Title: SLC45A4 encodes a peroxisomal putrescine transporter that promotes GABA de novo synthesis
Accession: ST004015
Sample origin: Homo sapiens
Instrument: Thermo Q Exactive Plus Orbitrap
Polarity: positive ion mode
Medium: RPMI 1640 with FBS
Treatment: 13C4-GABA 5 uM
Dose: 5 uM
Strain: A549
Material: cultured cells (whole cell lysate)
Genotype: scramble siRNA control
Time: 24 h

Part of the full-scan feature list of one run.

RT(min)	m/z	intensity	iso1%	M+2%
1.32	814.630	4.3e5	-	-
1.32	796.617	3.7e5	45	17
1.32	796.580	3.5e5	48	-
1.32	786.598	9.9e6	48	-
1.32	724.526	3.5e6	45	15
1.32	768.550	2.7e6	47	22
1.32	810.597	2.5e6	48	-
1.32	754.534	1.9e6	54	-
1.32	304.299	9.9e5	22	-
1.32	752.556	9.3e5	47	18
1.32	716.557	6.9e5	-	-
1.32	742.572	4.8e5	45	-
1.32	772.618	4.2e5	56	-
1.33	760.583	3.1e7	47	13
1.33	732.552	2.2e7	46	29
1.33	758.567	1.2e7	48	-
1.33	784.582	3.8e6	46	-
1.33	730.537	3.3e6	46	-
1.33	746.567	2.7e6	47	19
1.33	756.551	1.7e6	53	-
1.33	746.603	1.7e6	52	12
1.33	718.572	1.7e6	-	-
1.33	744.588	1.4e6	51	-
1.33	766.535	1.3e6	55	-
1.33	772.582	1.2e6	46	-
1.33	740.520	8.1e5	-	-
1.33	748.525	7.0e5	-	-
1.33	702.541	4.0e5	-	-
1.33	704.521	2.6e6	45	-
1.33	774.598	7.8e5	45	11
1.33	690.541	3.8e5	50	-
1.34	706.537	6.7e6	42	10
1.34	744.552	1.7e6	45	-
1.34	720.551	7.6e5	46	12
1.34	717.560	3.4e5	-	-
1.34	718.536	1.4e6	42	-
1.34	678.505	1.0e6	42	11
1.34	719.576	7.4e5	-	-
1.34	728.519	6.8e5	51	-
1.34	720.587	6.5e5	48	-
1.34	716.521	6.2e5	47	-
1.34	692.557	4.5e5	46	-
1.34	742.534	4.1e5	48	-
1.34	741.524	3.9e5	-	-
1.34	818.636	3.4e5	61	-
1.34	692.520	3.3e5	-	-
1.35	690.505	3.4e5	-	-
1.37	327.349	2.7e6	45	-
1.37	703.573	3.2e6	44	16
1.37	701.558	3.2e5	28	-
1.39	199.039	7.4e5	7	-
1.39	725.555	4.3e5	40	13
1.42	240.180	3.1e5	-	-
1.43	168.154	5.8e5	16	-
1.43	215.125	5.3e5	10	-
1.44	339.017	7.5e5	11	-
1.44	141.005	5.4e5	-	-
1.45	297.990	1.6e6	8	-
1.45	420.970	1.1e6	-	-
1.45	114.128	6.5e5	-	-
1.45	379.993	6.2e5	14	-
1.45	115.117	4.4e5	-	-
1.45	174.149	6.2e5	12	-
1.46	222.004	9.1e6	-	-
1.46	203.223	2.5e6	-	-
1.46	344.984	1.7e6	9	-
1.46	122.081	4.4e5	-	-
1.46	242.052	4.1e5	-	-
1.47	263.984	4.0e5	-	-
1.47	166.667	2.4e6	21	-
1.47	100.112	1.1e6	7	-
1.47	217.104	5.8e5	12	-
1.48	128.953	9.8e5	-	-
1.48	198.989	6.5e5	-	-
1.48	262.981	6.2e6	-	-
1.48	165.051	5.4e6	11	15
1.48	187.191	4.6e5	-	-
1.48	129.139	4.2e5	-	-
1.49	200.023	9.3e6	7	1
1.49	146.165	7.1e6	8	-
1.49	180.978	5.2e6	-	-
1.49	338.967	1.6e6	9	-
1.49	158.012	1.4e6	-	-
1.49	98.976	9.7e5	-	-
1.49	247.003	9.3e5	-	-
1.49	218.033	7.2e5	-	-
1.49	223.008	6.1e5	-	-
1.49	158.996	5.7e5	-	-
1.49	426.987	4.8e5	-	-
1.49	124.024	4.4e5	-	-
1.49	502.973	3.9e5	-	-
1.49	329.006	3.3e5	-	-
1.50	173.078	8.5e5	-	-
1.50	241.049	4.6e6	-	-
1.50	260.043	5.1e5	10	-
1.51	175.001	4.7e5	-	-
1.51	206.077	3.1e5	-	-
1.51	206.027	8.3e5	-	-
1.52	302.973	4.0e5	-	-
1.53	184.045	9.8e5	4	-
1.54	225.071	6.9e5	12	17
1.54	188.175	3.5e5	-	-
1.64	146.980	5.2e5	-	-
1.67	144.982	1.2e6	-	-
1.73	111.092	3.2e5	-	-
1.87	554.904	7.7e5	18	4
1.87	571.931	4.2e5	21	-
1.87	537.877	3.0e5	20	-
2.05	107.967	4.7e5	-	-
2.05	388.211	4.7e5	25	-
2.05	228.195	3.6e5	16	-
2.05	184.003	3.2e5	-	-
2.06	193.143	7.6e5	10	-
2.06	163.075	7.0e5	12	-
2.06	238.201	5.0e5	12	-
2.06	215.125	3.5e5	-	-
2.06	210.170	3.0e5	-	-
2.06	114.091	4.0e6	6	-
2.06	406.279	1.9e6	24	-
2.06	204.995	1.2e6	7	57
2.06	251.185	7.1e5	14	-
2.06	360.180	6.9e5	25	-
2.06	239.127	6.7e5	-	-
2.06	277.128	5.5e5	-	-
2.06	322.185	4.3e5	15	-
2.06	208.990	4.3e5	-	-
2.06	343.153	4.0e5	-	-
2.06	294.154	4.0e5	14	-
2.06	288.289	3.7e5	18	-
2.07	378.248	2.3e6	20	3
2.07	361.221	1.5e6	20	-
2.10	332.330	5.7e5	22	-
2.10	758.567	8.0e6	46	-
2.10	706.537	5.3e6	42	11
2.10	724.526	1.9e6	44	15
2.10	704.523	1.8e6	42	-
2.10	808.582	1.7e6	52	-
2.10	810.598	1.4e6	49	-
2.10	744.588	1.2e6	49	-
2.10	701.558	1.1e6	32	-
2.10	756.552	9.7e5	54	-
2.10	713.711	9.5e5	56	13
2.10	768.587	8.7e5	53	-
2.10	496.339	8.2e5	29	-
2.10	625.659	8.0e5	50	12
2.10	675.542	7.8e5	41	15
2.10	130.159	7.7e5	10	-
2.10	774.598	7.0e5	45	14
2.10	720.551	6.7e5	44	11
2.10	806.567	6.5e5	50	-
2.10	304.299	6.3e5	27	-
2.10	750.541	6.2e5	54	-
2.10	754.535	6.0e5	-	-
2.10	780.551	5.8e5	-	-
2.10	342.354	5.6e5	45	-
2.10	716.686	5.4e5	45	13
2.10	794.603	5.0e5	46	-
2.10	766.572	4.8e5	59	-
2.10	740.520	4.3e5	48	-
2.10	716.521	4.1e5	50	-
2.10	834.598	4.1e5	64	-
2.10	522.354	4.1e5	31	-
2.10	773.586	3.9e5	-	-
2.10	219.174	3.7e5	-	-
2.10	639.675	3.3e5	42	-
2.10	902.572	3.2e5	58	-
2.10	832.583	3.1e5	54	-
2.10	728.519	3.0e5	44	-
2.11	760.583	2.6e7	46	14
2.11	327.349	2.3e7	48	-
2.11	732.552	1.5e7	45	-
2.11	703.573	1.2e7	45	15
2.11	786.598	7.2e6	47	-
2.11	734.566	5.6e6	42	11
2.11	784.582	2.2e6	49	-
2.11	730.537	2.1e6	47	-
2.11	746.567	2.0e6	48	19
2.11	768.551	1.5e6	51	20
2.11	313.333	1.1e6	46	-
2.11	904.588	9.7e5	54	28
2.11	720.587	8.2e5	49	12
2.11	678.505	7.3e5	40	10
2.11	766.536	6.6e5	47	-
2.11	752.556	6.3e5	46	22
2.11	344.329	6.0e5	50	-
2.11	716.557	5.1e5	43	-
2.11	530.287	5.1e5	32	-
2.11	772.619	4.5e5	44	28
2.11	836.614	4.5e5	47	-
2.11	770.602	4.5e5	47	-
2.11	814.629	4.1e5	52	19
2.11	748.526	3.6e5	51	-
2.11	298.096	3.5e5	-	-
2.11	788.613	3.2e6	43	10
2.11	782.567	3.1e6	52	-
2.11	746.604	1.9e6	45	13
2.11	718.573	1.5e6	43	-
2.11	744.552	1.2e6	48	-
2.11	718.536	1.0e6	46	-
2.11	123.055	7.8e5	-	-
